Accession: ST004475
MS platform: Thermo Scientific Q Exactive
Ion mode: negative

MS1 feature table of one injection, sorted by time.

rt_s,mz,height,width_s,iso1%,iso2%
388,182.921,3.6e5,11,-,-
388,159.066,2.6e5,51,-,-
388,138.860,1.8e5,14,-,-
388,141.069,1.4e5,4,-,-
388,130.051,6.4e4,24,-,-
388,269.889,5.6e4,13,-,-
388,269.212,3.8e4,125,-,-
388,144.029,3.6e4,25,-,-
388,143.915,2.0e5,18,-,-
388,139.897,1.9e5,26,-,-
388,157.871,1.8e5,12,-,-
388,123.858,1.5e5,9,-,-
388,125.855,1.2e5,6,-,-
388,105.039,7.4e4,8,-,-
388,273.134,4.4e4,44,-,-
388,303.145,4.3e4,18,-,-
388,129.039,3.9e4,14,-,-
388,355.011,3.8e4,8,-,-
388,272.086,3.8e4,14,-,-
388,141.966,3.7e4,7,-,-
388,160.908,3.7e4,20,-,-
388,153.031,3.6e4,18,-,-
388,83.050,3.2e4,7,-,-
389,157.872,3.1e5,12,-,-
389,159.869,1.4e5,9,-,-
389,148.950,8.5e4,29,-,-
389,232.975,7.6e4,26,-,-
389,203.930,4.8e4,22,-,-
389,268.041,3.7e4,10,-,-
389,224.803,3.3e5,66,-,-
389,186.038,2.3e5,21,-,-
389,94.972,7.7e4,36,-,-
389,122.025,5.0e4,8,-,-
389,97.041,3.2e4,36,-,-
389,231.124,3.2e4,24,-,-
389,173.118,3.2e4,51,-,-
390,123.946,1.4e5,4,-,-
390,125.945,1.0e5,5,-,-
390,137.905,9.2e4,15,-,-
390,176.817,7.3e4,46,-,-
390,110.025,5.0e4,25,-,-
390,163.908,3.9e4,11,-,-
390,104.069,3.1e4,19,-,-
391,226.801,1.6e5,64,-,-
391,152.986,9.6e4,6,-,-
391,124.007,8.9e4,6,-,-
391,201.113,6.9e4,7,-,-
391,228.799,4.8e4,73,-,-
391,189.013,1.6e5,17,-,-
391,286.974,8.3e4,33,-,-
391,246.005,3.8e4,4,-,-
391,225.027,3.8e4,4,-,-
391,310.935,3.4e4,27,-,-
392,247.843,1.7e5,34,-,-
392,183.898,7.1e4,12,-,-
392,249.840,6.2e4,21,-,-
392,270.942,5.2e4,60,-,-
392,240.876,4.0e4,18,-,-
392,228.932,4.0e4,18,-,-
392,166.995,3.4e4,15,-,-
392,106.041,6.1e4,17,-,-
392,181.014,5.6e4,11,-,-
393,236.879,1.8e5,43,-,-
393,154.942,6.3e4,15,-,-
394,203.869,3.1e4,43,-,-
394,238.877,1.4e5,46,-,-
394,166.996,8.5e4,5,-,-
394,128.940,7.5e4,25,-,-
394,202.072,4.6e4,6,-,-
394,139.904,3.9e4,12,-,-
394,130.938,3.4e4,36,-,-
395,245.845,1.8e5,37,-,-
395,227.937,1.7e5,6,-,-
395,105.039,7.8e4,12,-,-
395,154.942,4.7e4,3,-,-
395,248.999,3.6e4,7,-,-
395,174.932,3.4e4,34,-,-
395,182.010,4.6e4,24,-,-
395,83.050,3.6e4,9,-,-
396,140.036,1.2e5,5,-,-
396,96.046,9.6e4,5,-,-
396,184.025,9.3e4,5,-,-
396,144.030,4.9e4,11,-,-
396,105.019,4.5e4,14,-,-
396,100.040,3.6e4,14,-,-
396,134.895,3.4e4,12,-,-
397,217.108,5.3e4,27,-,-
398,186.104,1.6e5,379,-,-
398,83.001,5.5e4,14,-,-
398,122.025,5.4e4,5,-,-
398,154.942,3.4e4,4,-,-
399,187.097,1.9e5,12,11,-
399,133.063,1.3e5,4,-,-
399,132.965,1.1e5,5,-,-
400,106.041,6.0e4,8,-,-
401,123.858,1.2e5,4,-,-
402,160.935,1.2e5,30,-,-
402,127.077,3.9e4,164,-,-
402,133.064,2.1e5,8,-,-
402,125.945,1.1e5,11,-,-
402,83.049,5.7e4,25,-,-
402,281.249,4.6e4,97,-,-
402,154.942,3.7e4,4,-,-
403,122.025,5.0e4,4,-,-
404,86.025,8.9e4,14,-,-
404,159.011,3.9e4,14,-,-
404,144.975,3.2e4,28,-,-
404,157.051,8.6e4,188,-,-
404,143.035,5.4e4,69,-,-
404,105.039,4.7e4,4,-,-
404,254.034,4.0e4,5,-,-
404,312.172,3.2e4,43,-,-
405,219.087,6.6e4,35,-,-
405,348.087,6.0e4,5,-,-
405,217.992,3.7e4,12,-,-
405,187.109,3.7e4,4,-,-
405,398.120,6.7e4,15,-,-
405,233.103,6.0e4,168,-,-
405,124.899,4.5e4,78,-,-
405,253.009,3.3e4,11,-,-
406,227.794,6.3e4,50,-,-
406,146.102,4.5e4,6,-,-
407,133.063,1.8e5,6,-,-
407,123.946,1.3e5,6,-,-
407,103.059,3.2e4,12,-,-
407,129.039,3.1e4,18,-,-
407,132.965,2.1e5,6,-,-
407,125.854,1.2e5,5,-,-
407,152.919,8.7e4,55,-,-
407,201.077,8.5e4,95,-,-
407,332.034,3.4e4,18,-,-
408,317.120,1.8e5,14,16,-
408,243.010,1.2e5,199,-,-
408,231.023,5.3e4,14,-,-
408,141.069,1.2e5,2,-,-
408,148.050,3.3e4,17,-,-
409,132.966,1.9e5,13,-,-
409,205.072,1.3e5,44,-,-
409,216.830,1.0e5,58,-,-
409,178.815,9.0e4,63,-,-
409,122.025,5.3e4,11,-,-
410,141.071,3.8e5,2,-,-
410,173.045,1.3e5,177,-,-
410,187.061,9.4e4,56,-,-
410,173.082,8.9e4,43,-,-
410,171.848,4.2e4,59,-,-
410,148.991,4.1e4,5,-,-
411,123.858,1.5e5,12,-,-
411,101.061,9.3e4,131,-,-
411,164.042,6.3e4,103,-,-
411,83.001,5.4e4,31,-,-
412,124.906,1.6e5,78,-,-
412,132.965,1.2e5,11,-,-
412,133.063,9.9e4,15,-,-
412,156.998,6.6e4,125,-,-
412,187.109,6.2e4,5,-,-
412,214.833,3.9e5,62,-,-
412,125.945,1.2e5,15,-,-
412,205.867,3.1e4,28,-,-
413,225.796,2.8e5,51,-,-
413,150.921,1.9e5,58,-,-
413,123.947,1.5e5,4,-,-
413,256.092,4.3e4,15,-,-
413,168.013,3.3e4,81,-,-
414,250.818,3.1e4,31,-,-
414,141.035,3.4e4,22,-,-
415,273.053,1.6e5,7,-,-
415,207.081,9.2e4,7,-,-
415,138.971,5.1e4,13,-,-
415,248.819,3.3e4,23,-,-
415,355.056,3.1e4,12,-,-
415,189.077,5.5e4,56,-,-
415,217.072,4.7e4,22,-,-
416,221.067,6.2e4,4,-,-
416,187.109,4.3e4,5,-,-
416,206.942,3.9e4,113,-,-
418,123.946,1.3e5,10,-,-
418,152.002,3.7e4,15,-,-
420,126.056,1.4e5,202,-,-
420,122.025,7.2e4,4,-,-
420,119.976,6.1e4,23,-,-
421,141.071,3.6e5,5,-,-
421,165.038,1.4e5,104,-,-
422,176.984,3.6e4,162,-,-
423,320.092,2.5e5,11,13,-
423,296.052,1.1e5,14,-,-
423,103.025,3.7e4,86,-,-
424,144.067,9.6e4,9,-,-
424,404.105,5.1e4,17,-,-
425,394.135,3.6e4,6,-,-
425,301.217,3.2e4,127,-,-
426,347.103,2.1e5,11,13,-
426,342.112,3.9e4,16,-,-
426,170.046,3.4e4,13,-,-
426,157.006,3.1e4,23,-,-
426,430.390,3.1e4,103,-,-
426,161.046,3.7e5,47,-,-
427,402.133,1.2e5,18,-,-
428,341.109,2.3e5,18,-,-
429,125.097,3.1e4,141,-,-
